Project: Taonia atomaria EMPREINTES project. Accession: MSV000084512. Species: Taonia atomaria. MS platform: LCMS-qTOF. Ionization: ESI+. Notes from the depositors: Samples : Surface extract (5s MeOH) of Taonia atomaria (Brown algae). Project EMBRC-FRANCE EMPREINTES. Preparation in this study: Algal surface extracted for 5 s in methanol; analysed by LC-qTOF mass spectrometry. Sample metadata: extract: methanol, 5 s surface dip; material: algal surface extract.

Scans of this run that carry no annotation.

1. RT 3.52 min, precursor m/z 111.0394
{56.9684, 100}
{74.9772, 10}
{79.0194, 4}
{87.0049, 6}
{88.0242, 9}
{92.9863, 7}
{96.0103, 14}
{97.0293, 15}

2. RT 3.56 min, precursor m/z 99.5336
{46.0333, 4}
{56.9676, 13}
{60.0480, 33}
{61.0496, 3}
{64.9300, 6}
{78.9989, 7}
{80.9745, 3}
{97.0087, 100}

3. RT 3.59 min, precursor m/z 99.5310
{56.9682, 10}
{60.0472, 23}
{71.0615, 2}
{80.9942, 6}
{97.0082, 100}

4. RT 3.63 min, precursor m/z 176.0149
{63.0051, 6}
{72.9886, 4}
{78.9986, 29}
{88.9825, 4}
{97.0084, 100}
{106.9921, 83}
{116.9759, 46}
{125.0021, 48}
{130.0070, 6}
{134.9858, 4}
{143.0120, 2}
{148.0170, 7}
{152.9959, 4}
{158.0014, 3}
{176.0116, 3}

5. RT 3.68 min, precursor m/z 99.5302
{56.9685, 36}
{60.0476, 41}
{78.9986, 7}
{80.9768, 3}
{81.0032, 3}
{97.0082, 100}

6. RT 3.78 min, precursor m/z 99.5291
{59.0522, 10}
{60.0478, 19}
{64.9306, 4}
{78.9988, 7}
{87.0052, 3}
{96.0088, 3}
{97.0085, 100}

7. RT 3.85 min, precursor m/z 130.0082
{56.9682, 49}
{68.9958, 4}
{72.9386, 8}
{74.9772, 9}
{78.0006, 9}
{79.0202, 4}
{84.0827, 2}
{87.0054, 74}
{88.0243, 47}
{92.9863, 3}
{94.0130, 2}
{96.0103, 100}
{97.0294, 77}
{104.0087, 2}
{105.0150, 18}
{110.9964, 4}
{113.9634, 34}
{115.9630, 2}
{122.9636, 11}
{124.9726, 3}
{126.9689, 6}

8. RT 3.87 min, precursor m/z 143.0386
{56.9684, 59}
{61.0104, 3}
{70.0149, 10}
{79.0197, 30}
{88.0245, 100}
{97.0296, 37}
{99.0044, 4}
{100.0331, 2}
{102.0134, 4}
{120.0234, 6}
{122.0190, 2}

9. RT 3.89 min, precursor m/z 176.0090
{63.0051, 5}
{72.9886, 4}
{78.9986, 28}
{88.9823, 4}
{97.0084, 100}
{106.9921, 87}
{116.9759, 46}
{125.0020, 46}
{130.0073, 5}
{134.9858, 4}
{143.0118, 3}
{148.0176, 7}
{152.9965, 4}
{158.0013, 3}
{176.0118, 3}

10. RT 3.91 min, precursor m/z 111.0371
{56.9683, 100}
{88.0246, 7}
{92.9859, 3}
{95.0118, 2}
{96.0107, 13}
{97.0294, 13}
{105.0164, 2}
{108.9584, 4}

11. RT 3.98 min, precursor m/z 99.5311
{46.0693, 2}
{56.9686, 17}
{58.0317, 4}
{60.0477, 26}
{61.0338, 4}
{80.9751, 9}
{97.0078, 100}

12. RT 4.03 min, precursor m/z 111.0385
{56.9683, 100}
{74.9774, 3}
{88.0243, 5}
{92.9866, 3}
{96.0100, 14}
{97.0291, 13}
{105.0152, 6}
{108.9592, 3}

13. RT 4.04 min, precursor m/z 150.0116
{56.9682, 14}
{71.9543, 3}
{78.9986, 17}
{80.9941, 12}
{87.0054, 13}
{88.0147, 16}
{88.9823, 7}
{90.9782, 6}
{93.0209, 4}
{96.0098, 19}
{97.0083, 100}
{99.0038, 42}
{104.0089, 12}
{105.0150, 4}
{106.0156, 3}
{106.9922, 5}
{108.9581, 3}
{113.9633, 12}
{117.0137, 6}
{120.0233, 8}
{122.0184, 52}
{123.0131, 6}
{125.0017, 10}
{126.9967, 3}
{130.0072, 4}
{132.0030, 7}
{148.0175, 6}
{150.0126, 20}

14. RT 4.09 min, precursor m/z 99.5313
{56.9683, 14}
{58.0314, 4}
{59.0524, 25}
{60.0476, 40}
{78.9984, 7}
{80.9743, 7}
{87.0053, 4}
{97.0082, 100}

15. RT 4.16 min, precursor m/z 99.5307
{56.9685, 35}
{59.0527, 28}
{60.0478, 65}
{70.0153, 5}
{78.9974, 6}
{80.9753, 18}
{97.0079, 100}

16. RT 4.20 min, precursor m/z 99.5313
{55.0195, 4}
{56.9685, 34}
{58.0691, 7}
{60.0473, 44}
{62.9318, 14}
{78.9981, 6}
{92.9858, 7}
{97.0086, 100}

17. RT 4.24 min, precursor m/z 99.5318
{55.0581, 14}
{56.9684, 19}
{60.0476, 27}
{74.9776, 4}
{80.9752, 6}
{97.0086, 100}

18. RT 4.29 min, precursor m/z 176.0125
{63.0050, 7}
{72.9885, 5}
{78.9986, 31}
{88.9823, 4}
{97.0084, 100}
{106.9921, 83}
{116.9759, 44}
{125.0022, 45}
{130.0073, 6}
{134.9859, 4}
{143.0122, 2}
{148.0175, 7}
{152.9964, 4}
{158.0020, 3}
{176.0127, 3}

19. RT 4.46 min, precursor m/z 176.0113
{60.9897, 2}
{63.0051, 6}
{72.9886, 5}
{78.9986, 32}
{88.9825, 4}
{97.0083, 100}
{106.9921, 83}
{116.9759, 42}
{125.0021, 44}
{130.0073, 5}
{134.9859, 4}
{148.0170, 6}
{152.9962, 4}
{158.0015, 3}
{176.0114, 3}

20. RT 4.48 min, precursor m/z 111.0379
{56.9684, 100}
{74.9769, 8}
{79.0192, 4}
{87.0054, 9}
{88.0246, 7}
{92.9871, 2}
{95.0125, 2}
{96.0102, 14}
{97.0301, 12}
{105.0166, 6}
{108.9592, 4}

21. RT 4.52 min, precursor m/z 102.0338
{45.0388, 14}
{55.0584, 12}
{58.0687, 46}
{60.0477, 100}
{61.0413, 6}
{72.0828, 7}
{80.0370, 22}
{84.9606, 8}
{89.0416, 17}
{97.0098, 20}
{100.0759, 65}

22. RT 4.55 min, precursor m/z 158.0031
{56.9685, 100}
{58.0689, 23}
{60.0470, 2}
{63.0049, 3}
{72.9884, 2}
{74.9773, 6}
{84.9604, 16}
{85.0659, 2}
{91.0242, 2}
{97.0081, 41}
{97.9918, 9}
{100.0290, 3}
{102.1281, 2}
{106.9926, 16}
{110.9972, 3}
{113.0356, 8}
{114.0434, 5}
{116.0019, 4}
{116.9768, 7}
{120.9811, 3}
{122.0408, 5}
{125.0017, 24}
{126.0431, 3}
{126.9675, 3}
{130.9809, 7}
{131.9750, 2}
{134.0116, 11}
{138.9903, 15}

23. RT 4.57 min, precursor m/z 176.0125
{63.0052, 6}
{72.9885, 4}
{78.9986, 31}
{88.9823, 3}
{97.0084, 100}
{106.9921, 85}
{116.9759, 43}
{125.0021, 45}
{130.0070, 5}
{134.9858, 4}
{148.0171, 7}
{152.9960, 4}
{158.0012, 3}
{176.0118, 3}

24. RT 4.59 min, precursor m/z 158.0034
{56.9684, 100}
{58.0688, 30}
{59.0716, 4}
{72.9887, 3}
{74.9780, 4}
{78.9978, 3}
{84.9608, 14}
{92.9864, 3}
{97.0081, 44}
{97.9917, 7}
{100.0278, 3}
{102.9703, 4}
{104.0324, 3}
{106.9921, 22}
{108.9570, 3}
{110.9960, 4}
{113.0354, 6}
{116.0009, 4}
{116.9755, 9}
{120.0233, 5}
{122.0398, 5}
{123.1160, 3}
{125.0017, 28}
{126.0424, 6}
{130.9802, 11}
{134.0116, 10}
{138.9897, 16}
{143.0127, 3}

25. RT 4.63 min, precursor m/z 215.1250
{78.9984, 5}
{84.9609, 52}
{88.9541, 3}
{97.0083, 26}
{102.9710, 5}
{106.9920, 100}
{116.9760, 57}
{120.0230, 3}
{120.9805, 7}
{125.0020, 89}
{125.9856, 6}
{130.0070, 10}
{131.9290, 3}
{132.0028, 7}
{134.9857, 5}
{138.9905, 37}
{143.0116, 8}
{143.9967, 3}
{148.0175, 19}
{150.0122, 12}
{152.9958, 5}
{157.0014, 5}
{158.0016, 77}
{162.0064, 11}
{166.0280, 14}
{176.0122, 83}
{199.9946, 3}
{215.1234, 22}

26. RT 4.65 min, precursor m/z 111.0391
{56.9683, 100}
{87.0060, 13}
{88.0245, 10}
{92.9879, 4}
{96.0101, 36}
{97.0300, 13}
{105.0147, 4}
{108.9580, 12}

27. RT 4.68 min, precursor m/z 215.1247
{78.9991, 4}
{84.9611, 51}
{88.9823, 3}
{97.0085, 25}
{102.9700, 8}
{106.9921, 100}
{116.9760, 56}
{120.9805, 8}
{122.0187, 3}
{125.0021, 94}
{125.9862, 7}
{130.0075, 11}
{132.0030, 6}
{134.9859, 5}
{138.9901, 34}
{143.0126, 7}
{143.9948, 4}
{148.0169, 18}
{150.0130, 11}
{152.9960, 7}
{157.0001, 3}
{158.0016, 78}
{162.0059, 12}
{166.0273, 15}
{167.9500, 3}
{176.0117, 78}
{194.0220, 3}
{215.1238, 25}

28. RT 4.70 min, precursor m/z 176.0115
{63.0051, 6}
{72.9886, 4}
{78.9986, 31}
{88.9825, 4}
{97.0084, 100}
{106.9921, 76}
{116.9759, 41}
{120.0235, 2}
{125.0021, 42}
{130.0072, 5}
{134.9860, 3}
{148.0177, 6}
{152.9966, 4}
{158.0017, 3}
{176.0124, 3}

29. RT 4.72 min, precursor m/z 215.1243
{78.9992, 5}
{84.9610, 49}
{97.0083, 33}
{102.9707, 7}
{106.9922, 96}
{116.9759, 45}
{120.9803, 6}
{122.0198, 3}
{125.0022, 100}
{125.9858, 6}
{130.0076, 10}
{131.9289, 2}
{132.0025, 6}
{134.9853, 5}
{138.9910, 33}
{143.0119, 5}
{143.9945, 4}
{148.0179, 21}
{150.0137, 14}
{152.9973, 8}
{158.0018, 71}
{162.0067, 13}
{166.0284, 17}
{167.9505, 3}
{176.0125, 76}
{176.9793, 4}
{194.0236, 3}
{215.1241, 24}

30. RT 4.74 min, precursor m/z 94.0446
{56.9682, 100}
{67.0558, 7}
{71.0314, 8}
{80.0369, 14}
{89.0409, 11}
{89.9653, 2}

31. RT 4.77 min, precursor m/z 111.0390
{56.9683, 100}
{74.9779, 5}
{80.0366, 3}
{87.0054, 8}
{88.0243, 8}
{89.0400, 2}
{90.9507, 2}
{92.9873, 6}
{94.0630, 2}
{96.0106, 20}
{97.0287, 5}
{105.0159, 3}
{108.9599, 3}

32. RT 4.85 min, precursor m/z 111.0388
{56.9684, 100}
{87.0054, 18}
{88.0237, 7}
{96.0103, 33}
{97.0294, 15}
{105.0154, 4}

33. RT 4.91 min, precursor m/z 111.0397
{55.0582, 5}
{56.9684, 100}
{69.0732, 2}
{70.0445, 3}
{71.0629, 5}
{71.9555, 3}
{74.9781, 5}
{78.0000, 4}
{87.0056, 25}
{88.0250, 19}
{92.9889, 2}
{96.0105, 32}
{97.0297, 23}
{105.0153, 8}

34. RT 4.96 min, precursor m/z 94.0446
{53.0424, 38}
{56.9684, 100}
{71.0323, 15}
{77.0397, 8}
{80.0361, 24}
{89.0404, 16}
{91.0566, 5}

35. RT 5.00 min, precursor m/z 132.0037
{56.9685, 42}
{68.9960, 7}
{72.9393, 11}
{74.9774, 3}
{78.0006, 3}
{79.0198, 3}
{80.0357, 5}
{87.0055, 52}
{88.0247, 15}
{90.9490, 6}
{92.9872, 2}
{94.0134, 3}
{96.0106, 100}
{97.0295, 34}
{99.0142, 5}
{105.0156, 15}
{108.9580, 13}
{113.9635, 29}
{122.9637, 4}
{126.9694, 9}
{130.1583, 2}

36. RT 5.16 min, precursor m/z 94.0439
{53.0427, 67}
{56.9688, 100}
{67.0570, 15}
{77.0407, 32}
{78.0309, 8}
{80.0352, 32}
{89.0414, 12}

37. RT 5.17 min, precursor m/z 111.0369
{55.0220, 4}
{56.9681, 100}
{69.0727, 4}
{71.0626, 4}
{74.9762, 5}
{80.0358, 3}
{88.0247, 24}
{91.0463, 2}
{96.0102, 68}
{97.0301, 15}
{105.0148, 11}
{108.9590, 16}

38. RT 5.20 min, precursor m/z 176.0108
{63.0051, 7}
{72.9885, 4}
{78.9987, 33}
{88.9823, 3}
{97.0084, 100}
{106.9920, 87}
{116.9759, 45}
{125.0020, 44}
{130.0071, 6}
{134.9858, 4}
{148.0174, 7}
{152.9962, 4}
{158.0015, 3}
{176.0118, 3}

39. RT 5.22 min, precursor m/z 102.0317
{45.0385, 5}
{56.9689, 8}
{58.0691, 41}
{59.0527, 31}
{60.0475, 100}
{60.0843, 34}
{61.0419, 6}
{71.0314, 4}
{74.0611, 6}
{80.0355, 15}
{83.0853, 3}
{89.0411, 13}

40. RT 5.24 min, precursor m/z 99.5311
{56.9685, 61}
{58.0317, 8}
{59.0522, 28}
{60.0479, 100}
{68.0522, 4}
{70.0685, 8}
{79.0184, 3}
{80.9748, 9}
{95.0201, 8}
{97.0082, 41}

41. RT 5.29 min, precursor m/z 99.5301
{55.0581, 9}
{56.9684, 75}
{59.0522, 45}
{60.0477, 100}
{74.9778, 4}
{97.0080, 36}

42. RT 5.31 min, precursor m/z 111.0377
{56.9684, 100}
{70.0413, 6}
{74.9780, 4}
{79.0557, 3}
{87.0059, 34}
{88.0248, 18}
{92.9855, 5}
{96.0101, 51}
{97.0301, 18}
{105.0146, 6}
{108.9575, 6}

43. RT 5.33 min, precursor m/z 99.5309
{56.9683, 92}
{59.0524, 43}
{60.0476, 100}
{74.9767, 5}
{79.0561, 4}
{82.0660, 11}
{95.0197, 8}
{97.0081, 25}

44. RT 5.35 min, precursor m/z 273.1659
{84.9607, 3}
{97.0082, 2}
{105.0336, 10}
{138.9907, 3}
{146.9601, 4}
{184.9664, 3}
{190.9435, 3}
{193.0064, 9}
{198.9285, 5}
{208.9534, 6}
{210.9491, 5}
{211.0160, 16}
{212.9619, 4}
{216.9396, 12}
{222.0595, 4}
{224.9253, 3}
{226.0434, 5}
{226.9634, 10}
{228.9604, 5}
{229.0267, 33}
{230.9919, 7}
{233.0570, 2}
{234.9497, 37}
{249.0925, 3}
{252.0430, 2}
{252.9610, 18}
{271.1507, 10}
{273.1659, 100}

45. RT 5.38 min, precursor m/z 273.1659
{84.9606, 3}
{105.0338, 9}
{138.9913, 2}
{184.9671, 3}
{185.0380, 2}
{190.9439, 2}
{192.9396, 2}
{193.0056, 5}
{198.9293, 6}
{203.0268, 2}
{206.9145, 2}
{208.9542, 4}
{210.9494, 5}
{211.0160, 9}
{212.9628, 3}
{216.9395, 6}
{222.0598, 2}
{224.9267, 2}
{226.0443, 4}
{226.9646, 6}
{228.9595, 5}
{229.0274, 30}
{230.9934, 3}
{234.9500, 35}
{249.0896, 2}
{252.9614, 14}
{271.1503, 12}
{273.1661, 100}

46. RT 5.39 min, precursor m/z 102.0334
{45.0383, 7}
{55.0582, 9}
{56.0606, 6}
{58.0689, 38}
{60.0476, 100}
{61.0428, 7}
{67.0461, 5}
{71.9534, 11}
{72.0834, 4}
{74.0991, 5}
{80.0368, 13}
{81.0363, 3}
{83.0887, 8}
{84.9609, 7}
{89.0405, 5}
{97.0081, 21}
{100.0763, 42}

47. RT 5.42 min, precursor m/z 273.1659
{84.9611, 2}
{97.0080, 2}
{105.0333, 7}
{138.9899, 2}
{146.9612, 1}
{184.9672, 1}
{185.0381, 2}
{190.9432, 2}
{193.0056, 6}
{198.9288, 4}
{203.0268, 1}
{208.9544, 3}
{211.0162, 10}
{212.9633, 2}
{216.9394, 4}
{222.0596, 2}
{224.9263, 2}
{226.0454, 3}
{226.9645, 4}
{228.9602, 4}
{229.0271, 25}
{230.9912, 3}
{234.9509, 20}
{235.1671, 2}
{250.9453, 1}
{252.9613, 9}
{271.1502, 8}
{273.1665, 100}

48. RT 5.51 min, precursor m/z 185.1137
{56.9685, 5}
{59.0525, 2}
{84.9608, 100}
{90.9479, 2}
{97.9692, 9}
{98.9841, 3}
{102.9704, 12}
{108.9580, 7}
{113.9631, 6}
{120.9800, 15}
{125.0539, 3}
{125.9856, 9}
{126.9679, 5}
{131.9728, 9}
{132.9771, 3}
{134.0587, 4}
{138.9900, 84}
{140.9951, 2}
{141.9579, 2}
{143.9962, 7}
{149.9832, 3}
{154.0734, 10}
{156.9998, 6}
{159.9681, 3}
{162.0060, 23}
{174.9831, 7}
{177.9783, 2}

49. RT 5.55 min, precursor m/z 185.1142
{56.9682, 3}
{60.9599, 3}
{84.9609, 100}
{85.9642, 2}
{90.9489, 2}
{97.9694, 10}
{98.9846, 4}
{102.9706, 8}
{108.9577, 6}
{113.9636, 3}
{120.9802, 17}
{125.9856, 8}
{126.9677, 5}
{130.0199, 3}
{131.9733, 8}
{132.9776, 3}
{138.9899, 80}
{141.9564, 3}
{143.9957, 10}
{149.9823, 2}
{154.0742, 6}
{154.9614, 2}
{157.0002, 8}
{159.9682, 3}
{162.0051, 15}
{174.9831, 6}

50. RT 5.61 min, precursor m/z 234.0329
{57.0733, 23}
{81.0714, 15}
{88.9826, 15}
{97.0075, 35}
{105.0342, 28}
{106.9920, 62}
{107.9607, 20}
{116.9753, 35}
{125.0014, 85}
{138.9895, 21}
{139.9810, 27}
{148.0165, 22}
{150.9738, 26}
{158.0012, 62}
{165.0317, 42}
{167.9752, 43}
{168.9737, 49}
{174.9822, 22}
{176.0114, 100}
{181.0096, 20}
{184.9678, 44}
{190.9909, 27}
{193.0264, 35}
{194.9641, 69}
{209.0030, 39}
{211.0160, 18}
{212.9615, 93}
{229.0265, 68}

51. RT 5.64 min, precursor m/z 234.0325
{57.0729, 35}
{84.9608, 28}
{97.0090, 28}
{105.0338, 26}
{105.9633, 29}
{106.9921, 77}
{116.9757, 40}
{125.0015, 100}
{130.0068, 19}
{148.0158, 21}
{150.0126, 23}
{158.0012, 65}
{165.0132, 25}
{167.9759, 42}
{168.9733, 63}
{171.0251, 19}
{176.0116, 90}
{176.9547, 18}
{179.1060, 23}
{184.9680, 79}
{185.0354, 19}
{193.0260, 30}
{194.9649, 80}
{208.9623, 19}
{209.0040, 46}
{211.0154, 39}
{212.9631, 83}
{229.0266, 48}
